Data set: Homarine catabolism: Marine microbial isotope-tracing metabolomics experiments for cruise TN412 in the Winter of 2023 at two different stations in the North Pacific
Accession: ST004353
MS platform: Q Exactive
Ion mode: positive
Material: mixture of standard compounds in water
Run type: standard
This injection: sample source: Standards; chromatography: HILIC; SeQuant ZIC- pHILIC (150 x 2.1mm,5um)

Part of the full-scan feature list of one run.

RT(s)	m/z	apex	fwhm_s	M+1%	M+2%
412	87.092	3.3e5	4	-	-
412	111.092	2.9e5	4	-	-
412	139.058	2.7e5	22	-	-
415	62.061	4.3e5	34	-	-
418	62.061	4.5e5	4	-	-
422	150.078	1.6e6	3	-	-
422	111.092	6.6e5	3	-	-
422	87.092	6.0e5	3	-	-
422	97.077	2.9e5	4	-	-
422	367.094	2.9e5	4	-	-
422	101.071	2.6e5	3	-	-
425	88.076	3.1e5	53	-	-
426	258.135	2.4e5	15	14	-
429	138.043	8.3e5	16	-	-
429	273.084	2.5e5	13	-	-
431	137.046	5.8e7	16	5	-
431	159.028	3.2e6	18	6	-
431	295.066	1.0e6	15	11	-
431	240.109	5.8e5	17	11	-
431	110.035	2.5e5	15	-	-
431	119.036	1.9e5	16	-	-
432	175.002	3.2e5	17	-	-
433	182.104	9.8e5	18	-	-
433	198.099	2.9e5	16	-	-
435	62.061	4.8e5	18	-	-
437	118.065	1.4e6	12	-	-
438	113.109	1.9e5	8	-	-
441	87.092	2.3e5	4	-	-
446	118.065	1.3e6	9	-	-
449	445.165	2.4e5	67	20	-
453	76.076	2.1e7	16	-	-
453	128.954	2.0e5	52	-	-
454	118.065	1.3e6	7	-	-
454	401.125	2.0e5	9	-	-
455	151.144	6.1e5	10	-	-
456	87.092	3.1e6	6	-	-
456	111.092	1.8e6	5	-	-
456	101.071	1.7e6	5	-	-
456	150.078	9.0e5	4	-	-
456	97.077	8.2e5	4	-	-
456	77.080	7.1e5	15	7	-
456	117.103	6.5e5	4	-	-
456	85.077	6.4e5	5	-	-
456	98.072	5.0e5	5	-	-
456	75.056	5.0e5	4	-	-
456	103.087	4.5e5	4	-	-
456	367.094	3.2e5	5	-	-
456	99.056	3.0e5	5	-	-
456	139.058	2.9e5	4	-	-
456	117.066	2.8e5	7	-	-
456	69.045	2.8e5	4	-	-
456	384.110	2.4e5	4	-	-
456	109.077	2.3e5	5	-	-
456	73.077	2.2e5	6	-	-
456	94.066	2.1e5	9	-	-
456	213.123	1.9e5	5	-	-
456	141.114	1.9e5	4	-	-
459	150.077	2.8e5	5	-	-
460	112.051	1.0e8	12	4	-
460	223.094	1.2e7	11	9	-
460	132.102	5.8e6	15	8	-
460	86.097	1.5e6	15	-	-
460	134.033	1.2e6	15	5	-
460	113.048	1.2e6	12	6	-
460	95.025	7.8e5	15	6	-
460	94.041	4.8e5	12	-	-
460	245.076	3.6e5	9	-	-
461	244.112	3.4e5	16	-	-
461	224.091	3.1e5	9	-	-
462	118.065	1.2e6	5	-	-
474	138.055	3.8e6	5	-	-
474	87.092	2.3e6	5	-	-
474	150.078	1.5e6	4	-	-
474	111.092	1.3e6	4	-	-
474	367.094	8.5e5	4	-	-
474	101.071	7.1e5	5	-	-
474	97.077	5.1e5	5	-	-
474	117.103	4.1e5	5	-	-
474	85.077	3.8e5	5	-	-
474	309.041	3.6e5	4	-	-
474	86.061	3.0e5	87	-	-
474	103.087	3.0e5	5	-	-
474	94.066	2.1e5	4	-	-
474	127.087	2.1e5	5	-	-
474	117.066	1.9e5	5	-	-
478	330.060	8.3e6	17	-	-
478	541.148	9.3e5	15	24	7
478	119.083	2.6e5	5	-	-
479	138.055	8.4e6	4	7	-
479	87.092	8.4e6	3	-	-
479	150.078	6.4e6	4	-	-
479	111.092	4.5e6	3	-	-
479	76.076	4.1e6	4	-	-
479	171.113	2.7e6	234	-	-
479	101.071	2.7e6	5	-	-
479	83.061	2.5e6	293	-	-
479	126.066	2.0e6	4	-	-
479	97.077	1.6e6	3	-	-
479	85.077	1.5e6	5	-	-
479	105.070	1.4e6	4	-	-
479	126.103	1.2e6	5	-	-
479	117.103	1.2e6	5	-	-
479	247.167	1.2e6	4	13	-
479	124.087	1.0e6	4	-	-
479	367.094	9.9e5	4	-	-
479	98.072	9.6e5	4	-	-
479	103.087	9.1e5	4	-	-
479	75.056	7.5e5	4	-	-
479	99.056	6.1e5	4	-	-
479	168.069	5.7e5	5	-	-
479	73.077	5.4e5	7	-	-
479	136.062	5.2e5	4	-	-
479	89.072	4.9e5	4	-	-
479	176.139	4.8e5	11	-	-
479	123.041	4.5e5	4	-	-
479	95.061	4.4e5	101	-	-
479	109.076	4.4e5	5	-	-
479	69.045	4.4e5	5	-	-
479	309.041	4.1e5	4	-	-
479	113.108	4.1e5	5	-	-
479	141.114	3.9e5	5	-	-
479	101.108	3.6e5	4	-	-
479	94.066	3.6e5	4	-	-
479	140.082	3.5e5	5	-	-
479	60.065	2.9e5	4	-	-
479	90.092	2.9e5	14	-	-
479	97.992	2.9e5	4	-	-
479	123.056	2.9e5	4	-	-
479	139.018	2.7e5	5	-	-
479	112.087	2.6e5	4	-	-
479	99.092	2.6e5	4	-	-
479	106.087	2.4e5	17	-	-
479	125.108	2.2e5	4	-	-
479	225.207	2.0e5	5	-	-
479	164.067	2.0e5	5	-	-
479	70.066	1.8e5	16	-	-
481	331.064	9.2e5	17	-	-
481	659.113	1.9e5	14	34	-
484	119.084	5.3e5	11	-	-
484	102.128	2.0e5	23	-	-
485	118.086	1.3e8	14	5	-
485	76.040	4.4e5	13	-	-
486	105.074	1.9e5	31	-	-
489	113.110	1.8e5	40	-	-
491	118.066	1.3e6	31	-	-
492	92.037	7.0e5	36	-	-
492	501.174	2.4e5	12	-	-
493	152.057	2.6e7	18	6	-
493	268.104	8.0e6	18	11	-
493	290.086	2.8e6	15	11	1
493	135.030	5.1e5	18	-	-
493	153.054	5.0e5	17	-	-
493	557.183	4.9e5	12	-	-
493	535.201	4.7e5	12	24	-
493	306.060	4.1e5	15	11	8
493	479.192	2.5e5	13	-	-
498	583.197	2.4e5	15	27	-
502	118.065	1.3e6	13	-	-
502	190.107	6.8e5	128	-	-
505	170.970	3.8e5	12	-	-
505	105.070	2.3e5	5	-	-
506	88.076	3.4e5	42	-	-
508	397.182	6.2e5	18	21	-
511	150.078	5.2e5	5	-	-
511	87.092	4.9e5	4	-	-
511	111.092	3.5e5	7	-	-
511	126.066	3.2e5	4	-	-
511	105.070	2.8e5	9	-	-
511	101.071	2.3e5	5	-	-
513	276.108	7.3e6	21	12	-
513	316.100	4.0e6	15	12	-
513	118.065	1.5e6	10	-	-
513	609.212	7.0e5	14	26	8
513	339.176	5.0e5	22	13	-
513	332.074	2.3e5	16	16	-
514	294.118	6.2e6	21	12	2
514	527.189	6.4e5	14	-	-
514	86.061	3.9e5	47	-	-
514	338.082	1.9e5	13	-	-
514	105.074	1.9e5	5	-	-
516	62.061	6.9e5	87	-	-
518	96.045	3.4e5	26	-	-
518	172.116	2.4e5	198	-	-
518	105.070	2.0e5	16	-	-
519	87.092	1.0e6	4	-	-
519	150.078	4.6e5	4	-	-
519	76.076	3.9e5	4	-	-
519	128.954	3.7e5	7	-	-
519	101.071	3.6e5	4	-	-
519	309.041	3.0e5	8	-	-
519	75.056	2.6e5	17	-	-
519	144.066	2.4e5	20	-	-
519	126.066	2.3e5	4	-	-
519	97.077	2.2e5	4	-	-
519	113.054	2.4e5	6	-	-
521	114.092	5.1e5	20	-	-
521	559.186	2.6e5	9	29	-
521	105.074	1.9e5	6	-	-
525	118.065	1.5e6	9	-	-
525	92.037	7.0e5	5	-	-
